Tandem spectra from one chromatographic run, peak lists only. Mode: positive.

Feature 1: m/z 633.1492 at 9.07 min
[80.949, 102], [184.886, 64], [223.066, 78], [225.039, 53], [266.996, 66], [285.012, 62]
[301.062, 79], [357.070, 107], [358.066, 76], [361.024, 62], [633.150, 999]

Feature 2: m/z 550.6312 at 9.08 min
[175.032, 47], [550.631, 999]

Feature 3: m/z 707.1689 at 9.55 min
[223.061, 56], [282.048, 49], [284.817, 68], [299.080, 46], [301.060, 68], [355.072, 130]
[356.072, 72], [357.068, 111], [359.070, 54], [707.167, 999]

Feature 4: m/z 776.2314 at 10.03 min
[149.046, 134], [223.064, 307], [225.043, 106], [267.002, 136], [281.053, 245], [282.050, 91]
[285.011, 189], [299.062, 318], [300.060, 107], [341.015, 218], [355.069, 999], [356.069, 212]
[357.065, 170], [359.030, 355], [371.104, 252], [373.097, 107], [429.088, 213], [445.119, 127]

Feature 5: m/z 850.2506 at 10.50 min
[149.044, 110], [223.064, 237], [225.049, 76], [281.052, 181], [285.010, 117], [297.084, 112]
[299.064, 370], [341.018, 186], [355.070, 999], [356.071, 310], [357.071, 196], [359.028, 214]
[360.030, 74], [371.102, 383], [372.102, 125], [429.090, 243], [430.086, 73], [445.120, 105]

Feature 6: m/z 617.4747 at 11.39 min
[413.984, 22], [475.995, 30], [477.995, 24], [540.007, 108], [558.013, 38], [559.517, 999]
[560.521, 357], [561.531, 87], [615.576, 23]

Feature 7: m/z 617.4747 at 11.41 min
[393.971, 20], [413.970, 36], [415.971, 23], [455.983, 31], [475.987, 25], [477.994, 36]
[540.009, 137], [558.007, 24], [559.518, 999], [560.520, 435], [561.522, 68]

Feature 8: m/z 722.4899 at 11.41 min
[495.267, 108], [496.266, 47], [551.324, 146], [552.330, 63], [607.396, 101], [608.393, 61]
[663.449, 52], [664.453, 42], [685.348, 38], [685.435, 999], [686.440, 370]

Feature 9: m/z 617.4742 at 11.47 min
[80.946, 70], [331.949, 113], [349.968, 106], [393.970, 218], [413.982, 94], [455.993, 105]
[477.990, 173], [540.005, 618], [558.023, 65], [559.519, 999], [560.523, 258], [561.529, 83]
[615.578, 228]

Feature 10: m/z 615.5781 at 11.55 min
[80.946, 52], [196.864, 87], [559.522, 224], [560.526, 77], [615.583, 999]

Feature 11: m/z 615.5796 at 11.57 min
[559.522, 160], [560.526, 50], [615.579, 999]

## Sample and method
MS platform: Q Exactive
Study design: Example urine metabolomics data from children, used for a qiime2 workshop.
Run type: blank
Method: Q Exactive, LC-MS/MS
Study: Qiime2 Metabolomics Workshop Lab
Repository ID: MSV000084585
